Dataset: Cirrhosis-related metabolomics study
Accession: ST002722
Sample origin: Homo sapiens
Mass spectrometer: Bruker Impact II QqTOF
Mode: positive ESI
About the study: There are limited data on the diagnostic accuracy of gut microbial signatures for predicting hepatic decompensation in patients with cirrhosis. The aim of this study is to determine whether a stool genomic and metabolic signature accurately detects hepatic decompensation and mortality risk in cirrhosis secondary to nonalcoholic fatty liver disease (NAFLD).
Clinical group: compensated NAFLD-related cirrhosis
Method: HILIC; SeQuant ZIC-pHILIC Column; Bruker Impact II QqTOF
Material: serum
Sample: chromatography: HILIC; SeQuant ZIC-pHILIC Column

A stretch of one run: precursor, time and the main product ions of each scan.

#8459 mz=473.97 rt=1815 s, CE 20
473.97 100

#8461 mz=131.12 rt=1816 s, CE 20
73.07 73
86.10 100

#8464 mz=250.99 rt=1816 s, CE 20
196.97 82
223.98 100
241.99 87
250.99 72

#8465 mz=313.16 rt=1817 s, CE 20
91.06 100

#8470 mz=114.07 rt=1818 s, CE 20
70.07 70
114.07 100

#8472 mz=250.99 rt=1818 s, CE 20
196.97 56
223.98 100
241.99 87
250.99 46

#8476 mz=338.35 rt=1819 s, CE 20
338.35 100

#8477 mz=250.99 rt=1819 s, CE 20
196.97 56
223.98 79
242.00 100
250.99 52

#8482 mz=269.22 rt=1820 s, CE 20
223.98 58
241.99 31
250.99 100
251.99 25

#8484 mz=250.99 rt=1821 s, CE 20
196.97 50
223.98 100
241.99 83
250.99 55

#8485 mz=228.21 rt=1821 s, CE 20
67.06 56
81.07 56
83.09 50
95.09 100
109.11 61

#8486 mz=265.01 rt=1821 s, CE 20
223.98 48
241.99 50
250.99 100
251.99 22

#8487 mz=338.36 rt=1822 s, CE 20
338.35 100

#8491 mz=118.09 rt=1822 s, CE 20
72.08 100

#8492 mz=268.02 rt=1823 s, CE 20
98.99 15
223.98 67
241.99 54
250.99 100
251.99 38

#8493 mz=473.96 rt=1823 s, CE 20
473.97 100

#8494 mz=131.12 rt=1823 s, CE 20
86.10 100

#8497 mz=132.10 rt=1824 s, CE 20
86.10 100

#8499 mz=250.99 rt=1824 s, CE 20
196.97 57
223.98 100
241.99 97
250.99 59

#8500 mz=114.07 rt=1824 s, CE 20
70.07 82
114.07 100

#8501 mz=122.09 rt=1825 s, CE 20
122.10 100

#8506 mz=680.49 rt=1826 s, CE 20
607.40 23
663.46 100
664.47 50
665.47 13

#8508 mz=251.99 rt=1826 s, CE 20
196.97 73
223.98 100
241.99 70
251.99 50

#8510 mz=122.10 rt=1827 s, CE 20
122.10 100

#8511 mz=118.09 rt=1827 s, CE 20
72.08 100

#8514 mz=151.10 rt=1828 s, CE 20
150.10 100

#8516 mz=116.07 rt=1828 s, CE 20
70.07 34
72.08 100

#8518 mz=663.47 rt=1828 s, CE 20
663.46 100

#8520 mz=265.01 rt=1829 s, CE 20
223.98 71
241.99 39
250.99 100
251.99 28

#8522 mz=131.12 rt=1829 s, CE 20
86.10 100
89.08 25
131.12 25

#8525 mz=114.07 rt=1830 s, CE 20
70.07 59
114.07 100

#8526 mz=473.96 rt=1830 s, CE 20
464.97 81
473.97 100

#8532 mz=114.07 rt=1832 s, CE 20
70.07 100
114.07 94

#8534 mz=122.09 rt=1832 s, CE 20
122.10 100

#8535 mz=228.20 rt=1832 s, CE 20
81.07 40
95.09 100
109.11 40

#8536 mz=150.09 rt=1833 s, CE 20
150.10 100

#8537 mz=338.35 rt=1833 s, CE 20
90.06 100

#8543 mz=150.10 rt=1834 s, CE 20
150.10 100

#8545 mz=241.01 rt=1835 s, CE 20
241.01 100

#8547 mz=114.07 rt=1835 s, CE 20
70.07 100
114.07 90
